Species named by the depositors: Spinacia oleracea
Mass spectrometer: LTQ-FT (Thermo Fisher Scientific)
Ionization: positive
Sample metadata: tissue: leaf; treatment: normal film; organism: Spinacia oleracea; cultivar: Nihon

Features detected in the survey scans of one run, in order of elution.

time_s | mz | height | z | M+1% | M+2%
1728 | 1382.082 | 1.2e4 | - | - | -
1728 | 1105.679 | 1.2e4 | - | - | -
1728 | 304.640 | 8.1e3 | 2 | 41 | -
1728 | 378.030 | 7.6e3 | - | - | -
1729 | 809.397 | 8.6e3 | - | - | -
1729 | 249.206 | 8.1e3 | - | - | -
1731 | 964.100 | 7.6e3 | - | - | -
1733 | 1204.629 | 1.8e4 | - | - | -
1733 | 1204.378 | 1.1e4 | 2 | 90 | -
1733 | 971.452 | 9.5e3 | 1 | 63 | -
1735 | 541.282 | 2.4e4 | - | - | -
1735 | 1205.131 | 1.2e4 | - | - | -
1735 | 425.256 | 1.0e4 | - | - | -
1735 | 1201.688 | 9.5e3 | - | - | -
1736 | 691.047 | 2.3e4 | - | - | -
1736 | 614.261 | 2.3e4 | - | - | -
1736 | 552.836 | 2.0e4 | - | - | -
1736 | 789.763 | 1.9e4 | - | - | -
1736 | 502.579 | 1.6e4 | - | - | -
1736 | 460.699 | 1.3e4 | - | - | -
1736 | 719.182 | 8.9e3 | - | - | -
1736 | 721.178 | 8.6e3 | - | - | -
1736 | 952.425 | 8.0e3 | - | - | -
1736 | 368.560 | 7.9e3 | - | - | -
1738 | 1211.435 | 1.3e4 | - | - | -
1738 | 359.738 | 9.6e3 | - | - | -
1738 | 269.803 | 8.9e3 | - | - | -
1740 | 308.001 | 1.6e4 | - | - | -
1740 | 1105.701 | 1.3e4 | - | - | -
1740 | 815.790 | 1.2e4 | - | - | -
1740 | 539.600 | 1.1e4 | - | - | -
1740 | 269.799 | 7.6e3 | - | - | -
1742 | 692.680 | 2.4e4 | - | - | -
1742 | 236.184 | 2.2e4 | - | - | -
1742 | 692.823 | 2.2e4 | - | - | -
1742 | 691.074 | 2.0e4 | - | - | -
1742 | 692.967 | 2.0e4 | - | - | -
1742 | 789.796 | 1.7e4 | - | - | -
1742 | 808.957 | 1.4e4 | - | - | -
1742 | 425.283 | 1.3e4 | - | - | -
1742 | 815.953 | 1.0e4 | - | - | -
1742 | 1211.186 | 1.0e4 | 2 | 128 | -
1742 | 810.457 | 9.8e3 | - | - | -
1742 | 808.265 | 9.6e3 | - | - | -
1742 | 693.109 | 9.3e3 | - | - | -
1743 | 807.930 | 1.5e4 | 2 | 60 | -
1743 | 810.624 | 1.1e4 | - | - | -
1743 | 1211.936 | 1.1e4 | - | - | -
1743 | 394.891 | 1.0e4 | - | - | -
1743 | 502.584 | 9.6e3 | - | - | -
1743 | 692.393 | 8.5e3 | - | - | -
1745 | 350.117 | 2.8e4 | - | - | -
1745 | 970.152 | 2.6e4 | - | - | -
1745 | 614.284 | 1.5e4 | - | - | -
1745 | 394.896 | 1.1e4 | - | - | -
1745 | 816.122 | 1.1e4 | 2 | 49 | -
1745 | 921.396 | 1.1e4 | - | - | -
1745 | 425.266 | 9.7e3 | - | - | -
1747 | 1307.596 | 2.6e4 | 1 | 52 | -
1747 | 614.272 | 2.0e4 | - | - | -
1747 | 552.847 | 1.7e4 | - | - | -
1747 | 1105.661 | 1.5e4 | - | - | -
1747 | 425.272 | 1.3e4 | - | - | -
1747 | 810.793 | 1.1e4 | - | - | -
1747 | 460.711 | 1.1e4 | - | - | -
1747 | 368.571 | 1.0e4 | - | - | -
1747 | 359.729 | 7.6e3 | - | - | -
1747 | 376.033 | 7.6e3 | - | - | -
1749 | 844.112 | 1.3e4 | 2 | 53 | -
1749 | 359.734 | 1.0e4 | - | - | -
1749 | 269.801 | 9.2e3 | - | - | -
1749 | 810.959 | 9.0e3 | - | - | -
1749 | 852.306 | 8.2e3 | - | - | -
1749 | 539.606 | 8.1e3 | - | - | -
1751 | 921.444 | 1.3e4 | - | - | -
1751 | 552.870 | 1.3e4 | - | - | -
1751 | 394.917 | 9.5e3 | - | - | -
1751 | 844.445 | 8.1e3 | - | - | -
1751 | 460.729 | 7.7e3 | - | - | -
1752 | 723.838 | 1.9e4 | - | - | -
1752 | 724.125 | 1.4e4 | - | - | -
1752 | 502.610 | 1.2e4 | - | - | -
1752 | 852.142 | 9.3e3 | 3 | 90 | -
1752 | 1265.960 | 8.1e3 | - | - | -
1754 | 723.981 | 2.3e4 | - | - | -
1756 | 541.282 | 2.2e4 | - | - | -
1756 | 691.086 | 2.0e4 | - | - | -
1756 | 1012.571 | 2.0e4 | - | - | -
1756 | 614.303 | 1.9e4 | - | - | -
1756 | 789.812 | 1.6e4 | - | - | -
1756 | 394.912 | 1.3e4 | - | - | -
1756 | 1382.139 | 1.2e4 | - | - | -
1756 | 425.290 | 1.2e4 | - | - | -
1756 | 460.735 | 1.2e4 | - | - | -
1756 | 723.694 | 1.0e4 | - | - | -
1756 | 539.592 | 8.4e3 | - | - | -
1758 | 614.311 | 2.0e4 | - | - | -
1758 | 691.098 | 1.8e4 | - | - | -
1758 | 552.879 | 1.5e4 | - | - | -
1761 | 381.036 | 1.2e4 | - | - | -
1761 | 425.299 | 9.0e3 | - | - | -
1763 | 368.581 | 7.7e3 | - | - | -
1765 | 614.292 | 1.8e4 | - | - | -
1765 | 266.233 | 7.6e3 | - | - | -
1768 | 691.044 | 1.6e4 | - | - | -
1768 | 249.206 | 7.6e3 | - | - | -
1770 | 614.273 | 1.6e4 | - | - | -
1770 | 1105.680 | 1.1e4 | - | - | -
1770 | 502.590 | 1.1e4 | - | - | -
1770 | 1133.998 | 1.1e4 | 3 | 124 | -
1770 | 460.708 | 9.8e3 | - | - | -
1770 | 425.269 | 9.0e3 | - | - | -
1770 | 425.262 | 7.6e3 | - | - | -
1772 | 691.068 | 1.8e4 | - | - | -
1772 | 460.716 | 1.1e4 | - | - | -
1772 | 541.616 | 1.1e4 | - | - | -
1772 | 189.017 | 7.8e3 | - | - | -
1774 | 539.601 | 7.8e3 | - | - | -
1775 | 350.117 | 2.8e4 | 1 | 18 | -
1775 | 607.131 | 2.4e4 | 1 | 41 | -
1775 | 552.847 | 1.5e4 | - | - | -
1775 | 614.263 | 1.3e4 | - | - | -
1775 | 552.838 | 1.2e4 | - | - | -
1775 | 394.893 | 9.3e3 | - | - | -
1775 | 502.583 | 8.2e3 | - | - | -
1779 | 304.640 | 9.4e3 | - | - | -
1781 | 691.087 | 1.7e4 | - | - | -
1781 | 541.282 | 1.7e4 | - | - | -
1781 | 789.812 | 1.3e4 | - | - | -
1781 | 394.914 | 1.1e4 | - | - | -
1783 | 552.877 | 1.5e4 | - | - | -
1783 | 309.998 | 1.3e4 | - | - | -
1783 | 921.445 | 1.2e4 | - | - | -
1783 | 502.616 | 1.1e4 | - | - | -
1784 | 460.730 | 8.8e3 | - | - | -
1790 | 394.895 | 1.0e4 | - | - | -
1791 | 921.411 | 1.1e4 | - | - | -
1793 | 541.282 | 2.1e4 | - | - | -
1795 | 614.274 | 1.5e4 | - | - | -
1795 | 552.849 | 1.2e4 | - | - | -
1795 | 921.398 | 9.0e3 | - | - | -
1797 | 308.001 | 1.2e4 | - | - | -
1799 | 552.860 | 1.6e4 | - | - | -
1799 | 502.600 | 1.2e4 | - | - | -
1799 | 1382.092 | 1.2e4 | - | - | -
1800 | 691.070 | 2.1e4 | - | - | -
1800 | 614.291 | 2.0e4 | - | - | -
1800 | 789.790 | 1.6e4 | - | - | -
1800 | 394.904 | 1.5e4 | - | - | -
1800 | 425.283 | 1.3e4 | - | - | -
1802 | 552.868 | 1.5e4 | - | - | -
1802 | 460.724 | 1.2e4 | - | - | -
1804 | 1044.766 | 2.6e4 | - | - | -
1804 | 236.184 | 2.3e4 | - | - | -
1804 | 609.266 | 1.7e4 | - | - | -
1804 | 382.030 | 8.7e3 | - | - | -
1804 | 1305.953 | 8.5e3 | - | - | -
1806 | 1045.568 | 2.6e4 | - | - | -
1806 | 871.139 | 9.0e3 | - | - | -
1807 | 691.050 | 1.6e4 | - | - | -
1807 | 1044.565 | 1.3e4 | - | - | -
1807 | 789.752 | 9.2e3 | - | - | -
1807 | 614.257 | 9.2e3 | - | - | -
1807 | 502.584 | 7.7e3 | - | - | -
1809 | 1156.179 | 1.9e4 | 3 | 105 | -
1809 | 809.397 | 1.5e4 | - | - | -
1809 | 308.001 | 1.3e4 | - | - | -
1809 | 381.036 | 1.1e4 | - | - | -
1809 | 552.838 | 1.1e4 | - | - | -
1809 | 1045.768 | 1.0e4 | - | - | -
1809 | 394.886 | 8.8e3 | - | - | -
1812 | 311.222 | 2.1e4 | - | - | -
1812 | 349.578 | 1.1e4 | - | - | -
1814 | 309.998 | 1.5e4 | - | - | -
1814 | 346.259 | 1.2e4 | - | - | -
1814 | 974.531 | 1.1e4 | 2 | 85 | -
1814 | 657.459 | 9.9e3 | - | - | -
1816 | 350.117 | 2.7e4 | - | - | -
1816 | 236.184 | 2.6e4 | 1 | 12 | -
1816 | 614.293 | 1.4e4 | - | - | -
1821 | 614.277 | 1.8e4 | - | - | -
1821 | 394.896 | 1.2e4 | - | - | -
1821 | 1105.685 | 1.2e4 | - | - | -
1821 | 547.146 | 9.8e3 | - | - | -
1821 | 368.571 | 7.7e3 | - | - | -
1823 | 789.779 | 1.5e4 | - | - | -
1823 | 502.598 | 1.0e4 | - | - | -
1825 | 394.901 | 1.1e4 | - | - | -
1825 | 551.854 | 1.1e4 | - | - | -
1825 | 425.277 | 1.1e4 | - | - | -
1825 | 996.353 | 8.5e3 | - | - | -
1826 | 552.827 | 1.2e4 | - | - | -
1826 | 789.748 | 1.2e4 | - | - | -
1826 | 995.954 | 9.1e3 | - | - | -
1826 | 502.573 | 8.9e3 | - | - | -
1826 | 996.551 | 8.7e3 | - | - | -
1826 | 425.254 | 7.9e3 | - | - | -
1830 | 236.183 | 1.3e4 | - | - | -
1832 | 669.146 | 1.4e4 | - | - | -
1832 | 691.040 | 1.3e4 | - | - | -
1832 | 552.839 | 1.1e4 | - | - | -
1832 | 394.885 | 9.7e3 | - | - | -
1832 | 502.582 | 8.9e3 | - | - | -
1832 | 921.377 | 7.5e3 | - | - | -
1834 | 308.001 | 1.1e4 | - | - | -
1835 | 381.036 | 1.4e4 | - | - | -
1835 | 309.998 | 1.2e4 | - | - | -
1835 | 304.640 | 8.4e3 | - | - | -
1839 | 611.288 | 2.4e4 | - | - | -
1842 | 394.878 | 8.5e3 | - | - | -
1842 | 541.617 | 7.7e3 | - | - | -
1844 | 541.282 | 2.1e4 | - | - | -
1844 | 394.891 | 1.1e4 | - | - | -
1844 | 460.705 | 9.5e3 | - | - | -
1848 | 691.060 | 1.6e4 | - | - | -
1849 | 541.282 | 2.2e4 | - | - | -
1851 | 699.157 | 2.2e4 | 1 | 33 | -
1851 | 691.081 | 1.6e4 | - | - | -
1851 | 394.907 | 8.3e3 | - | - | -
1853 | 921.413 | 9.5e3 | - | - | -
1853 | 425.283 | 7.7e3 | - | - | -
1855 | 810.889 | 1.5e4 | - | - | -
1855 | 405.207 | 1.0e4 | - | - | -
1855 | 502.596 | 9.5e3 | - | - | -
1855 | 1105.682 | 8.8e3 | - | - | -
1855 | 382.030 | 7.6e3 | - | - | -
1857 | 308.001 | 1.2e4 | - | - | -
1857 | 378.030 | 8.7e3 | - | - | -
1858 | 425.266 | 1.2e4 | - | - | -
1858 | 921.391 | 1.2e4 | - | - | -
1858 | 304.640 | 8.2e3 | - | - | -
1860 | 614.299 | 1.3e4 | - | - | -
1860 | 789.808 | 1.1e4 | - | - | -
1860 | 552.870 | 1.1e4 | - | - | -
1860 | 394.911 | 7.6e3 | - | - | -
1864 | 308.001 | 1.4e4 | - | - | -
1864 | 460.714 | 9.3e3 | - | - | -
1864 | 382.030 | 8.4e3 | - | - | -
1867 | 378.030 | 8.3e3 | - | - | -
1869 | 1002.555 | 1.3e4 | - | - | -
1871 | 653.151 | 1.8e4 | 1 | 26 | -
1871 | 394.893 | 1.0e4 | - | - | -
1872 | 691.049 | 2.0e4 | - | - | -
1872 | 614.268 | 2.0e4 | - | - | -
1872 | 552.843 | 1.7e4 | - | - | -
1872 | 308.001 | 1.5e4 | - | - | -
1872 | 994.157 | 1.4e4 | - | - | -
1872 | 1241.698 | 1.2e4 | - | - | -
1872 | 993.313 | 9.3e3 | - | - | -
1874 | 827.465 | 1.7e4 | 3 | 108 | -
1874 | 1002.756 | 1.5e4 | - | - | -
1874 | 789.751 | 1.4e4 | - | - | -
1874 | 614.247 | 1.1e4 | - | - | -
1874 | 552.825 | 1.0e4 | - | - | -
1874 | 1002.353 | 1.0e4 | - | - | -
1874 | 425.255 | 9.1e3 | - | - | -
1874 | 394.878 | 8.8e3 | - | - | -
1874 | 460.689 | 7.7e3 | - | - | -
1874 | 215.842 | 7.6e3 | - | - | -
1876 | 614.258 | 2.2e4 | - | - | -
1876 | 691.038 | 2.1e4 | - | - | -
1876 | 828.425 | 2.1e4 | 1 | 44 | -
1876 | 789.764 | 1.9e4 | - | - | -
1876 | 552.834 | 1.9e4 | - | - | -
1876 | 394.888 | 1.5e4 | - | - | -
1876 | 502.579 | 1.4e4 | - | - | -
1876 | 425.261 | 1.3e4 | - | - | -
1876 | 460.699 | 1.3e4 | - | - | -
1876 | 993.113 | 1.2e4 | - | - | -
1876 | 1105.641 | 1.2e4 | - | - | -
1876 | 996.356 | 1.0e4 | - | - | -
1876 | 368.561 | 1.0e4 | - | - | -
1876 | 1240.443 | 8.8e3 | - | - | -
1878 | 1240.695 | 2.7e4 | 2 | 90 | -
1878 | 827.632 | 2.4e4 | 3 | 76 | -
1878 | 1241.448 | 2.2e4 | - | - | -
1878 | 996.157 | 8.3e3 | - | - | -
1878 | 995.953 | 8.3e3 | - | - | -
1879 | 350.117 | 2.8e4 | - | - | -
1879 | 1002.954 | 1.1e4 | - | - | -
1881 | 309.998 | 1.5e4 | - | - | -
1881 | 994.147 | 8.7e3 | - | - | -
1883 | 828.132 | 1.3e4 | - | - | -
1883 | 378.030 | 7.9e3 | - | - | -
1884 | 661.288 | 1.6e4 | - | - | -
1884 | 645.293 | 1.6e4 | - | - | -
1886 | 236.184 | 2.4e4 | 1 | 12 | -
1888 | 614.295 | 1.5e4 | - | - | -
1888 | 552.866 | 1.3e4 | - | - | -
1888 | 394.905 | 1.1e4 | - | - | -
1888 | 789.799 | 9.9e3 | - | - | -
1888 | 460.723 | 9.2e3 | - | - | -
1888 | 425.282 | 8.5e3 | - | - | -
1888 | 502.609 | 8.1e3 | - | - | -
1890 | 691.061 | 1.6e4 | - | - | -
1890 | 812.420 | 1.2e4 | - | - | -
1891 | 552.851 | 1.4e4 | - | - | -
1891 | 425.271 | 1.0e4 | - | - | -
1891 | 394.898 | 9.6e3 | - | - | -
1891 | 460.711 | 9.0e3 | - | - | -
1895 | 614.277 | 1.8e4 | - | - | -
1895 | 810.371 | 1.3e4 | - | - | -
1895 | 789.786 | 1.3e4 | - | - | -
1895 | 502.595 | 1.0e4 | - | - | -
1895 | 1105.680 | 9.6e3 | - | - | -
1895 | 425.275 | 9.3e3 | - | - | -
1897 | 394.893 | 1.1e4 | - | - | -
1899 | 541.281 | 2.2e4 | - | - | -
1899 | 691.048 | 1.8e4 | - | - | -
1899 | 552.842 | 1.5e4 | - | - | -
1899 | 789.765 | 1.4e4 | - | - | -
1899 | 394.887 | 1.1e4 | - | - | -
1899 | 460.704 | 1.1e4 | - | - | -
1899 | 502.582 | 1.0e4 | - | - | -
1899 | 425.264 | 1.0e4 | - | - | -
1902 | 308.001 | 1.4e4 | - | - | -
1904 | 691.038 | 1.5e4 | - | - | -
1904 | 614.259 | 1.3e4 | - | - | -
1904 | 614.246 | 1.2e4 | - | - | -
1904 | 552.834 | 1.0e4 | - | - | -
1904 | 394.881 | 1.0e4 | - | - | -
1906 | 731.294 | 3.0e4 | 1 | 30 | -
1906 | 747.289 | 1.7e4 | 1 | 35 | -
1908 | 649.344 | 1.1e4 | - | - | -
1908 | 789.776 | 1.0e4 | - | - | -
1910 | 812.401 | 2.4e4 | 1 | 25 | -
1910 | 828.424 | 2.2e4 | 1 | 56 | -
1911 | 691.071 | 1.8e4 | - | - | -
1911 | 614.289 | 1.6e4 | - | - | -
1911 | 552.858 | 1.5e4 | - | - | -
1911 | 789.799 | 1.5e4 | - | - | -
1911 | 502.605 | 1.1e4 | - | - | -
1911 | 1382.113 | 9.7e3 | - | - | -
1911 | 394.906 | 8.8e3 | - | - | -
1913 | 691.083 | 1.5e4 | - | - | -
1913 | 614.298 | 1.4e4 | - | - | -
1913 | 460.728 | 9.6e3 | - | - | -
1913 | 921.433 | 9.4e3 | - | - | -
1913 | 1105.709 | 8.8e3 | - | - | -
1915 | 691.099 | 1.4e4 | - | - | -
1915 | 614.314 | 1.2e4 | - | - | -
1915 | 552.872 | 1.2e4 | - | - | -
1915 | 502.613 | 9.8e3 | - | - | -
1915 | 552.884 | 9.2e3 | - | - | -
1917 | 541.282 | 2.3e4 | - | - | -
1917 | 394.911 | 1.2e4 | - | - | -
1917 | 425.288 | 1.0e4 | - | - | -
1917 | 188.019 | 8.7e3 | - | - | -
1919 | 309.998 | 1.3e4 | - | - | -
1920 | 691.068 | 2.0e4 | - | - | -
1920 | 308.001 | 1.5e4 | - | - | -
1920 | 502.599 | 1.4e4 | - | - | -
1920 | 460.717 | 1.2e4 | - | - | -
1922 | 614.282 | 1.9e4 | - | - | -
1922 | 552.851 | 1.7e4 | - | - | -
1922 | 789.784 | 1.5e4 | - | - | -
1922 | 394.899 | 1.5e4 | - | - | -
1922 | 425.275 | 1.3e4 | - | - | -
1922 | 381.036 | 1.2e4 | - | - | -
1922 | 502.593 | 1.1e4 | - | - | -
1922 | 460.713 | 9.6e3 | - | - | -
1922 | 368.571 | 8.3e3 | - | - | -
1922 | 539.596 | 7.7e3 | - | - | -
1924 | 691.062 | 1.8e4 | - | - | -
1924 | 921.411 | 1.1e4 | - | - | -
1924 | 713.173 | 8.5e3 | - | - | -
1926 | 460.703 | 1.2e4 | - | - | -
1926 | 309.998 | 1.1e4 | - | - | -
1928 | 304.640 | 8.3e3 | - | - | -
1928 | 804.463 | 8.1e3 | - | - | -
1929 | 1004.280 | 1.5e4 | - | - | -
1929 | 1004.530 | 1.1e4 | - | - | -
1929 | 1338.099 | 1.1e4 | 3 | 191 | -
1929 | 405.458 | 7.8e3 | - | - | -
1933 | 804.063 | 2.9e4 | - | - | -
1933 | 803.260 | 1.9e4 | 1 | 60 | -
1935 | 789.769 | 1.6e4 | - | - | -
1935 | 308.001 | 1.5e4 | - | - | -
1935 | 1004.028 | 1.2e4 | - | - | -
1937 | 350.117 | 2.8e4 | - | - | -
1937 | 552.843 | 1.7e4 | - | - | -
1937 | 394.892 | 1.3e4 | - | - | -
1937 | 460.707 | 1.2e4 | - | - | -
1937 | 368.565 | 9.5e3 | - | - | -
1939 | 425.270 | 1.3e4 | - | - | -
1946 | 927.460 | 1.9e4 | 1 | 59 | -
1946 | 795.418 | 1.7e4 | - | - | -
1946 | 944.487 | 1.3e4 | 1 | 67 | -
1948 | 1105.661 | 1.1e4 | - | - | -
1950 | 236.184 | 2.3e4 | - | - | -
1950 | 309.998 | 1.2e4 | - | - | -
1950 | 382.030 | 7.9e3 | - | - | -
1950 | 470.358 | 7.7e3 | - | - | -
1954 | 691.027 | 1.8e4 | - | - | -
1954 | 614.250 | 1.7e4 | - | - | -
1954 | 425.256 | 1.2e4 | - | - | -
1954 | 502.573 | 1.2e4 | - | - | -
1955 | 691.072 | 1.7e4 | - | - | -
1955 | 789.795 | 1.5e4 | - | - | -
1955 | 552.863 | 1.4e4 | - | - | -
